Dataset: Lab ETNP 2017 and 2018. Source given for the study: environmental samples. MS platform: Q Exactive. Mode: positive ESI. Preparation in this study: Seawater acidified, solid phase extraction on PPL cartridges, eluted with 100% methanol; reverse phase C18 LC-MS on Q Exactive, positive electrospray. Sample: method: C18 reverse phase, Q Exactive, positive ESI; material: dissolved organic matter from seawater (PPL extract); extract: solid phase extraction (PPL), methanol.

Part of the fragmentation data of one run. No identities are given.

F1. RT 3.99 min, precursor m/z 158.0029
| mass | INTENSITY |
| ----- | ----- |
| 125.0025 | 1.00 |
| 106.9919 | 0.38 |
| 97.0076 | 0.39 |
| 78.9972 | 0.07 |

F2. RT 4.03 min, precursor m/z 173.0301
| mass | INTENSITY |
| ----- | ----- |
| 150.0142 | 1.00 |
| 132.0035 | 0.13 |
| 122.0193 | 0.60 |
| 99.0033 | 0.12 |

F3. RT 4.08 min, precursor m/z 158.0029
| mass | INTENSITY |
| ----- | ----- |
| 125.0025 | 1.00 |
| 106.9920 | 0.39 |
| 97.0076 | 0.41 |
| 78.9972 | 0.07 |

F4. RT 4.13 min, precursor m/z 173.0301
| mass | INTENSITY |
| ----- | ----- |
| 150.0142 | 1.00 |
| 132.0036 | 0.15 |
| 122.0192 | 0.62 |
| 99.0033 | 0.11 |

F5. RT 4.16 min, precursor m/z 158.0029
| mass | INTENSITY |
| ----- | ----- |
| 125.0025 | 1.00 |
| 106.9919 | 0.37 |
| 97.0076 | 0.38 |
| 78.9972 | 0.07 |

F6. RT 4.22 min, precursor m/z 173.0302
| mass | INTENSITY |
| ----- | ----- |
| 150.0142 | 1.00 |
| 132.0036 | 0.13 |
| 122.0192 | 0.60 |
| 99.0033 | 0.12 |

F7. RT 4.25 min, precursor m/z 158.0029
| mass | INTENSITY |
| ----- | ----- |
| 125.0026 | 1.00 |
| 106.9920 | 0.40 |
| 97.0076 | 0.44 |
| 78.9972 | 0.07 |

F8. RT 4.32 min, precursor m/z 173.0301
| mass | INTENSITY |
| ----- | ----- |
| 150.0142 | 1.00 |
| 132.0035 | 0.14 |
| 122.0192 | 0.60 |
| 99.0033 | 0.12 |

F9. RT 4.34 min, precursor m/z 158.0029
| mass | INTENSITY |
| ----- | ----- |
| 125.0025 | 1.00 |
| 106.9920 | 0.41 |
| 97.0076 | 0.43 |
| 78.9972 | 0.07 |

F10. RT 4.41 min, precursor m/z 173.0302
| mass | INTENSITY |
| ----- | ----- |
| 150.0143 | 1.00 |
| 132.0036 | 0.14 |
| 122.0193 | 0.61 |
| 99.0033 | 0.12 |

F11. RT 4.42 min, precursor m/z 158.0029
| mass | INTENSITY |
| ----- | ----- |
| 125.0025 | 1.00 |
| 106.9919 | 0.36 |
| 97.0076 | 0.42 |
| 78.9972 | 0.07 |

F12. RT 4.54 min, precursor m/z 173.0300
| mass | INTENSITY |
| ----- | ----- |
| 150.0142 | 1.00 |
| 132.0035 | 0.13 |
| 122.0192 | 0.61 |
| 99.0033 | 0.12 |

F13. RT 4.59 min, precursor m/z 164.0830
| mass | INTENSITY |
| ----- | ----- |
| 147.0328 | 0.08 |
| 141.0672 | 0.84 |
| 133.0171 | 0.05 |
| 132.0619 | 1.00 |
| 123.0564 | 0.08 |
| 118.0349 | 0.05 |
| 112.0462 | 0.05 |
| 105.0385 | 0.05 |
| 100.0243 | 0.11 |

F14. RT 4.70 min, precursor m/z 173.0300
| mass | INTENSITY |
| ----- | ----- |
| 150.0143 | 1.00 |
| 132.0036 | 0.15 |
| 122.0193 | 0.62 |
| 99.0033 | 0.12 |

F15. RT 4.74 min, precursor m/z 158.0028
| mass | INTENSITY |
| ----- | ----- |
| 125.0026 | 1.00 |
| 106.9920 | 0.44 |
| 97.0076 | 0.42 |
| 78.9972 | 0.07 |

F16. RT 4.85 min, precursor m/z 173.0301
| mass | INTENSITY |
| ----- | ----- |
| 150.0142 | 1.00 |
| 132.0035 | 0.14 |
| 122.0192 | 0.64 |
| 99.0032 | 0.12 |

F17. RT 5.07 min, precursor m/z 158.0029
| mass | INTENSITY |
| ----- | ----- |
| 125.0025 | 1.00 |
| 106.9919 | 0.40 |
| 97.0076 | 0.41 |
| 78.9972 | 0.07 |

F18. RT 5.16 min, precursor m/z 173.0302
| mass | INTENSITY |
| ----- | ----- |
| 173.0301 | 0.04 |
| 150.0142 | 1.00 |
| 132.0036 | 0.13 |
| 122.0192 | 0.62 |
| 99.0033 | 0.12 |

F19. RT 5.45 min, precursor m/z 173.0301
| mass | INTENSITY |
| ----- | ----- |
| 150.0142 | 1.00 |
| 132.0035 | 0.15 |
| 122.0193 | 0.65 |
| 99.0033 | 0.12 |

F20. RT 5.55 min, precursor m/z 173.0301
| mass | INTENSITY |
| ----- | ----- |
| 173.0299 | 0.04 |
| 150.0142 | 1.00 |
| 132.0035 | 0.15 |
| 122.0192 | 0.64 |
| 99.0032 | 0.12 |

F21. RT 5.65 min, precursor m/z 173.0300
| mass | INTENSITY |
| ----- | ----- |
| 150.0142 | 1.00 |
| 132.0035 | 0.15 |
| 122.0192 | 0.62 |
| 99.0033 | 0.12 |

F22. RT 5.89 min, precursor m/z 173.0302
| mass | INTENSITY |
| ----- | ----- |
| 173.0301 | 0.04 |
| 150.0142 | 1.00 |
| 132.0035 | 0.15 |
| 122.0192 | 0.63 |
| 99.0032 | 0.11 |

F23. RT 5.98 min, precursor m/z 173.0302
| mass | INTENSITY |
| ----- | ----- |
| 150.0142 | 1.00 |
| 132.0035 | 0.14 |
| 122.0192 | 0.62 |
| 99.0033 | 0.12 |

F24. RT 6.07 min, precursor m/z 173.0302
| mass | INTENSITY |
| ----- | ----- |
| 150.0141 | 1.00 |
| 132.0035 | 0.14 |
| 122.0192 | 0.64 |
| 99.0032 | 0.12 |

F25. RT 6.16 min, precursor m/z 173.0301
| mass | INTENSITY |
| ----- | ----- |
| 173.0301 | 0.04 |
| 150.0142 | 1.00 |
| 132.0036 | 0.15 |
| 122.0192 | 0.63 |
| 99.0033 | 0.13 |

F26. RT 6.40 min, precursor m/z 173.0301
| mass | INTENSITY |
| ----- | ----- |
| 173.0301 | 0.04 |
| 150.0142 | 1.00 |
| 132.0035 | 0.14 |
| 122.0192 | 0.62 |
| 99.0033 | 0.12 |

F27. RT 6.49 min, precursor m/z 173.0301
| mass | INTENSITY |
| ----- | ----- |
| 173.0300 | 0.04 |
| 150.0142 | 1.00 |
| 132.0035 | 0.13 |
| 122.0192 | 0.64 |
| 99.0032 | 0.11 |

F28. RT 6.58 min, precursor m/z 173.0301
| mass | INTENSITY |
| ----- | ----- |
| 173.0302 | 0.05 |
| 150.0142 | 1.00 |
| 132.0035 | 0.14 |
| 122.0192 | 0.60 |
| 99.0032 | 0.11 |

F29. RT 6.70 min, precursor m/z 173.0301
| mass | INTENSITY |
| ----- | ----- |
| 173.0303 | 0.05 |
| 150.0142 | 1.00 |
| 132.0035 | 0.15 |
| 122.0192 | 0.63 |
| 99.0033 | 0.12 |

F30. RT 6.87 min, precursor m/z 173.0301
| mass | INTENSITY |
| ----- | ----- |
| 173.0300 | 0.05 |
| 150.0142 | 1.00 |
| 132.0036 | 0.15 |
| 122.0192 | 0.61 |
| 99.0032 | 0.12 |

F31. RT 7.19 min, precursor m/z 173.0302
| mass | INTENSITY |
| ----- | ----- |
| 173.0301 | 0.05 |
| 150.0142 | 1.00 |
| 132.0036 | 0.15 |
| 130.1591 | 0.18 |
| 122.0192 | 0.62 |
| 99.0033 | 0.12 |

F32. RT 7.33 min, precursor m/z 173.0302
| mass | INTENSITY |
| ----- | ----- |
| 173.0302 | 0.05 |
| 150.0143 | 1.00 |
| 132.0036 | 0.15 |
| 122.0193 | 0.61 |
| 99.0033 | 0.12 |

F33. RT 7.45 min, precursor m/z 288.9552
| mass | INTENSITY |
| ----- | ----- |
| 288.9554 | 0.11 |
| 244.1906 | 0.06 |
| 226.9623 | 0.06 |
| 226.1803 | 1.00 |
| 224.9659 | 0.12 |
| 220.9346 | 0.08 |
| 180.1747 | 0.11 |
| 163.1479 | 0.05 |
| 162.9735 | 0.16 |
| 160.9765 | 0.07 |
| 124.9998 | 0.18 |
| 98.9842 | 0.29 |
| 90.9767 | 0.32 |

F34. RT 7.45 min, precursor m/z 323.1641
| mass | INTENSITY |
| ----- | ----- |
| 318.1591 | 0.39 |
| 300.1484 | 1.00 |
| 282.1376 | 0.19 |

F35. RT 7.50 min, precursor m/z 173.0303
| mass | INTENSITY |
| ----- | ----- |
| 173.0302 | 0.05 |
| 150.0143 | 1.00 |
| 132.0037 | 0.13 |
| 122.0193 | 0.61 |
| 99.0033 | 0.11 |

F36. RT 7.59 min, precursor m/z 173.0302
| mass | INTENSITY |
| ----- | ----- |
| 173.0303 | 0.05 |
| 150.0143 | 1.00 |
| 132.0036 | 0.14 |
| 122.0193 | 0.62 |
| 99.0033 | 0.12 |

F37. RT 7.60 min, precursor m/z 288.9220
| mass | INTENSITY |
| ----- | ----- |
| 220.9348 | 0.24 |
| 90.9767 | 1.00 |

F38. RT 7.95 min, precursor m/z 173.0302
| mass | INTENSITY |
| ----- | ----- |
| 173.0303 | 0.05 |
| 150.0142 | 1.00 |
| 132.0036 | 0.14 |
| 122.0192 | 0.58 |
| 99.0033 | 0.10 |

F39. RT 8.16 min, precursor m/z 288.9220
| mass | INTENSITY |
| ----- | ----- |
| 220.9346 | 0.27 |
| 90.9767 | 1.00 |

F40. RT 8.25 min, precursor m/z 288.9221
| mass | INTENSITY |
| ----- | ----- |
| 261.1377 | 0.24 |
| 220.9348 | 0.27 |
| 205.1113 | 0.11 |
| 90.9767 | 1.00 |

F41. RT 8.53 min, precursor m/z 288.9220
| mass | INTENSITY |
| ----- | ----- |
| 248.1812 | 0.16 |
| 242.9065 | 0.04 |
| 220.9346 | 0.32 |
| 90.9767 | 1.00 |

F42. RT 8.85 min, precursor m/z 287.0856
| mass | INTENSITY |
| ----- | ----- |
| 287.0858 | 1.00 |
| 268.9810 | 0.08 |
| 254.9648 | 0.14 |
| 240.9105 | 0.04 |
| 222.8976 | 0.02 |
| 187.0093 | 0.09 |
| 100.0757 | 0.34 |

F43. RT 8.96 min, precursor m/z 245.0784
| mass | INTENSITY |
| ----- | ----- |
| 245.0785 | 1.00 |
| 227.1425 | 0.05 |
| 227.1082 | 0.04 |
| 185.0959 | 0.06 |
| 146.8194 | 0.03 |
| 141.0858 | 0.03 |
| 89.0764 | 0.03 |
| 86.0967 | 0.03 |
| 81.0700 | 0.04 |

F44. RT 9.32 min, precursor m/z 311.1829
| mass | INTENSITY |
| ----- | ----- |
| 311.1827 | 1.00 |
| 296.8274 | 0.03 |
| 275.1640 | 0.03 |
| 237.1118 | 0.12 |
| 225.0761 | 0.11 |
| 209.1167 | 0.14 |
| 181.0854 | 0.04 |
| 153.0519 | 0.03 |
| 91.0542 | 0.27 |
| 91.0484 | 0.03 |

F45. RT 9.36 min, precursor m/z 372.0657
| mass | INTENSITY |
| ----- | ----- |
| 327.0074 | 0.09 |
| 251.0000 | 0.22 |
| 174.9922 | 0.35 |
| 98.9842 | 1.00 |

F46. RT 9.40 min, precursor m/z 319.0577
| mass | INTENSITY |
| ----- | ----- |
| 319.0581 | 0.76 |
| 255.2427 | 0.07 |
| 255.1137 | 0.07 |
| 242.2115 | 1.00 |
| 210.1851 | 0.16 |
| 188.0174 | 0.05 |
| 187.0096 | 0.29 |
| 175.1479 | 0.04 |
| 100.0756 | 0.16 |

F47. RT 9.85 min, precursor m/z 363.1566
| mass | INTENSITY |
| ----- | ----- |
| 363.1595 | 0.56 |
| 305.2071 | 0.06 |
| 265.3268 | 0.05 |
| 258.1220 | 0.10 |
| 231.0603 | 0.05 |
| 226.9516 | 0.12 |
| 158.9644 | 0.43 |
| 135.0439 | 0.18 |
| 98.9010 | 0.06 |
| 90.9766 | 1.00 |

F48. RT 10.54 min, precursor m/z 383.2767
| mass | INTENSITY |
| ----- | ----- |
| 383.2759 | 1.00 |
| 327.1414 | 0.67 |
| 281.1361 | 0.21 |
| 271.0786 | 0.04 |
| 267.1204 | 0.33 |
| 207.0626 | 0.10 |

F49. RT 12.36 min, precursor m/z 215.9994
| mass | INTENSITY |
| ----- | ----- |
| 175.0977 | 0.10 |
| 173.9888 | 0.63 |
| 134.0718 | 0.08 |
| 87.9771 | 1.00 |

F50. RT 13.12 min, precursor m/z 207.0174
| mass | INTENSITY |
| ----- | ----- |
| 184.0015 | 0.15 |
| 165.9909 | 0.07 |
| 156.9906 | 0.12 |
| 133.9746 | 0.46 |
| 116.9719 | 0.07 |
| 115.9641 | 1.00 |

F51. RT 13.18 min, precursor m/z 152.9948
| mass | INTENSITY |
| ----- | ----- |
| 152.9949 | 0.08 |
| 140.9753 | 0.10 |
| 135.9702 | 0.17 |
| 129.9789 | 0.45 |
| 117.9595 | 0.30 |
| 112.0179 | 0.45 |
| 111.9683 | 0.88 |
| 111.0201 | 0.07 |
| 109.0194 | 0.07 |
| 101.0113 | 0.13 |
| 100.0142 | 0.35 |
| 98.0172 | 0.08 |
| 98.0073 | 0.51 |
| 97.0096 | 0.10 |
| 89.0020 | 1.00 |
| 88.9524 | 0.20 |
| 88.0043 | 0.18 |
| 79.9966 | 0.08 |

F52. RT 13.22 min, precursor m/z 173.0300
| mass | INTENSITY |
| ----- | ----- |
| 173.0301 | 0.06 |
| 150.0142 | 1.00 |
| 149.9404 | 0.14 |
| 132.0035 | 0.15 |
| 122.0192 | 0.64 |
| 99.0032 | 0.12 |
| 90.9033 | 0.05 |
